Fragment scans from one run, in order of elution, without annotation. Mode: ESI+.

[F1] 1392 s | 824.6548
ProductMz | rel. int.
184.014 | 100
683.594 | 64
806.804 | 6

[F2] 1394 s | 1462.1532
ProductMz | rel. int.
339.217 | 15
340.402 | 13
364.290 | 12
365.306 | 6
367.143 | 5
391.348 | 6
392.339 | 41
393.201 | 24
394.146 | 11
589.240 | 8
590.410 | 12
591.494 | 15
713.667 | 12
714.660 | 8
729.795 | 25
730.621 | 69
731.568 | 100
732.633 | 70
953.911 | 5
955.138 | 7
980.940 | 10
981.895 | 9
982.709 | 25

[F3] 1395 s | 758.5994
ProductMz | rel. int.
138.092 | 5
149.045 | 6
184.074 | 100
221.085 | 5
299.062 | 10
339.291 | 9
340.296 | 9
341.297 | 8
355.070 | 7
359.027 | 6
367.322 | 22
368.326 | 33
369.329 | 24
390.277 | 6
391.281 | 6
392.283 | 7
395.342 | 4
415.036 | 9
617.581 | 6
739.722 | 7
740.596 | 6
740.719 | 14

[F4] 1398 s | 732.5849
ProductMz | rel. int.
339.326 | 10
340.322 | 15
341.318 | 7
364.279 | 12
365.297 | 14
366.291 | 5
368.333 | 5
392.298 | 42
393.327 | 54
394.316 | 26
591.541 | 100
713.670 | 11
714.620 | 15

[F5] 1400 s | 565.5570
ProductMz | rel. int.
127.111 | 4
141.070 | 4
155.137 | 8
169.154 | 5
183.148 | 5
239.255 | 5
267.281 | 8
281.306 | 8
291.340 | 6
297.302 | 8
298.287 | 8
299.328 | 5
309.360 | 24
435.293 | 5
477.426 | 8
487.462 | 4
491.454 | 6
501.466 | 8
505.370 | 12
511.437 | 4
519.562 | 9
529.543 | 17
547.361 | 100
548.388 | 13

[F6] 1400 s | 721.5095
ProductMz | rel. int.
184.030 | 29
327.383 | 9
328.312 | 8
392.363 | 10
393.339 | 26
394.350 | 18
395.268 | 6
531.785 | 4
560.355 | 5
561.603 | 4
580.602 | 17
602.700 | 5
605.443 | 6
617.630 | 4
628.932 | 4
643.563 | 5
661.456 | 77
662.493 | 5
663.561 | 4
664.617 | 5
665.492 | 14
675.704 | 14
676.864 | 5
677.824 | 5
679.626 | 5
684.773 | 9
685.732 | 13
686.807 | 11
702.673 | 91
703.738 | 100
704.667 | 19

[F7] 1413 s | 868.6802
ProductMz | rel. int.
183.993 | 100
849.853 | 8
850.805 | 16

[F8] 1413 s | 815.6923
ProductMz | rel. int.
184.021 | 100
185.054 | 27
186.161 | 11
757.719 | 4
797.794 | 29

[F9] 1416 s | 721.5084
ProductMz | rel. int.
184.051 | 5
579.708 | 25
580.619 | 100
660.522 | 6
661.479 | 33
685.622 | 4
686.669 | 4
702.627 | 26
703.608 | 34
704.688 | 10

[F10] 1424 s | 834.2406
ProductMz | rel. int.
149.045 | 60
151.042 | 9
167.056 | 17
221.085 | 53
222.086 | 15
223.083 | 12
225.044 | 32
239.096 | 41
240.097 | 10
241.093 | 12
267.000 | 8
281.052 | 35
282.052 | 11
283.050 | 16
285.010 | 31
286.011 | 11
287.008 | 15
299.063 | 66
300.063 | 21
301.060 | 27
341.019 | 14
342.019 | 9
343.016 | 10
344.977 | 11
346.975 | 7
355.071 | 100
356.072 | 49
357.069 | 73
359.030 | 29
360.031 | 14
361.027 | 20
400.986 | 8
415.038 | 19
416.039 | 13
417.035 | 21
420.994 | 7

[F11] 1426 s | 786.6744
ProductMz | rel. int.
184.074 | 100
768.728 | 4

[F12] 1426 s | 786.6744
ProductMz | rel. int.
184.006 | 20
393.380 | 7
394.361 | 4
605.603 | 5
606.683 | 15
644.872 | 5
645.745 | 18
698.617 | 6
726.808 | 6
728.649 | 7
750.750 | 6
768.618 | 100
769.229 | 5
769.951 | 7

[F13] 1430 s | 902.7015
ProductMz | rel. int.
184.016 | 100
592.456 | 9
840.868 | 7
841.849 | 5
842.787 | 10
865.723 | 6
866.801 | 13
883.892 | 28
884.822 | 44
885.659 | 8

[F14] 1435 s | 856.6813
ProductMz | rel. int.
184.003 | 100
796.773 | 8
797.786 | 5
820.743 | 4
837.842 | 20
838.823 | 42
839.688 | 4

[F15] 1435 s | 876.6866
ProductMz | rel. int.
184.006 | 100
735.662 | 13
816.646 | 6
857.816 | 9
858.788 | 13

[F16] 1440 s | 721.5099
ProductMz | rel. int.
184.076 | 19
435.411 | 4
547.584 | 4
580.728 | 7
591.410 | 9
603.676 | 4
617.532 | 4
632.695 | 5
633.652 | 6
643.728 | 6
645.577 | 5
647.754 | 6
657.510 | 4
658.763 | 5
661.367 | 82
662.146 | 10
663.167 | 4
663.769 | 7
664.540 | 10
665.538 | 12
675.700 | 11
684.333 | 6
685.605 | 19
686.696 | 8
687.612 | 5
702.630 | 71
703.611 | 100
704.674 | 28

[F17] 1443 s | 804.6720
ProductMz | rel. int.
184.074 | 100
185.078 | 24
186.079 | 10

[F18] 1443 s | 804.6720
ProductMz | rel. int.
184.038 | 100
185.047 | 34
186.068 | 13
663.633 | 7
761.346 | 9
786.764 | 16
787.795 | 6

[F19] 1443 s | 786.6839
ProductMz | rel. int.
184.074 | 100
768.748 | 8

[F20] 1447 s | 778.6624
ProductMz | rel. int.
184.044 | 100
185.034 | 23
186.038 | 10
760.583 | 6

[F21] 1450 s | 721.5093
ProductMz | rel. int.
184.075 | 12
605.477 | 7
615.857 | 5
632.869 | 9
643.721 | 5
647.689 | 7
658.715 | 6
659.861 | 5
660.741 | 16
661.474 | 48
665.526 | 11
675.670 | 7
677.570 | 6
678.643 | 4
684.861 | 8
685.753 | 11
686.642 | 9
689.704 | 5
702.602 | 59
703.604 | 100
704.659 | 16

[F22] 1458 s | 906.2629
ProductMz | rel. int.
147.066 | 5
149.046 | 42
167.056 | 12
184.074 | 7
207.033 | 5
221.085 | 55
225.044 | 38
239.096 | 37
267.000 | 6
281.052 | 29
285.011 | 28
295.105 | 5
299.063 | 51
341.019 | 46
344.978 | 8
355.072 | 100
359.030 | 83
400.986 | 14
415.039 | 20
418.997 | 9
429.091 | 35
475.006 | 5

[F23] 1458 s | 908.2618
ProductMz | rel. int.
149.046 | 65
150.045 | 10
167.056 | 20
221.085 | 79
222.086 | 19
223.084 | 11
225.044 | 56
226.045 | 15
227.041 | 12
239.096 | 55
240.097 | 13
281.052 | 34
282.053 | 12
283.052 | 13
285.011 | 35
286.011 | 11
287.010 | 12
299.063 | 64
300.064 | 19
301.061 | 24
341.019 | 46
342.020 | 15
343.017 | 25
355.072 | 100
356.072 | 50
357.069 | 60
359.030 | 79
360.030 | 39
361.028 | 53
400.986 | 12
415.038 | 15
416.038 | 12
417.036 | 16
429.090 | 29
430.092 | 21
431.089 | 27

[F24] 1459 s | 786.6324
ProductMz | rel. int.
390.269 | 4
391.356 | 6
392.331 | 43
393.317 | 71
394.304 | 48
395.317 | 17
645.599 | 100
767.850 | 10
768.710 | 44

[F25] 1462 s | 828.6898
ProductMz | rel. int.
184.003 | 100
687.673 | 44
782.824 | 4
792.798 | 8
809.816 | 24
810.778 | 57

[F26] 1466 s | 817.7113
ProductMz | rel. int.
184.060 | 100
185.070 | 20
186.123 | 7
799.739 | 26

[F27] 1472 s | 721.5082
ProductMz | rel. int.
184.086 | 9
591.280 | 5
601.522 | 4
603.621 | 5
605.446 | 5
609.603 | 6
632.729 | 6
633.574 | 4
645.533 | 5
646.557 | 4
657.653 | 5
659.769 | 9
660.817 | 23
661.543 | 100
662.679 | 6
663.508 | 6
665.476 | 9
675.696 | 9
684.736 | 8
685.610 | 11
686.658 | 10
702.690 | 58
703.688 | 71
704.625 | 16

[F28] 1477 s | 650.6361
ProductMz | rel. int.
538.310 | 8
562.472 | 5
590.425 | 10
593.277 | 9
594.355 | 41
614.616 | 7
632.557 | 100
633.463 | 15
650.639 | 13

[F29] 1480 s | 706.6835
ProductMz | rel. int.
565.755 | 4
579.473 | 5
580.384 | 20
627.923 | 4
629.657 | 5
630.774 | 7
646.496 | 18
647.825 | 6
648.520 | 14
650.487 | 5
660.615 | 6
669.995 | 5
670.744 | 8
687.734 | 16
688.615 | 100
689.753 | 41

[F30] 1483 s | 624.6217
ProductMz | rel. int.
337.252 | 10
338.289 | 9
339.372 | 6
511.466 | 4
512.305 | 11
563.785 | 6
565.427 | 4
566.642 | 8
567.643 | 21
568.348 | 82
578.602 | 4
579.524 | 8
588.683 | 4
592.507 | 6
606.530 | 100
607.633 | 16

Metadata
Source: Homo sapiens
MS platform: LTQ Orbitrap Velos
Strain: HEK293T-ACE2
Material: cells
Treatment: SARS-CoV-2 infection (USA-WA1/2020)
Time: 24 h
Project: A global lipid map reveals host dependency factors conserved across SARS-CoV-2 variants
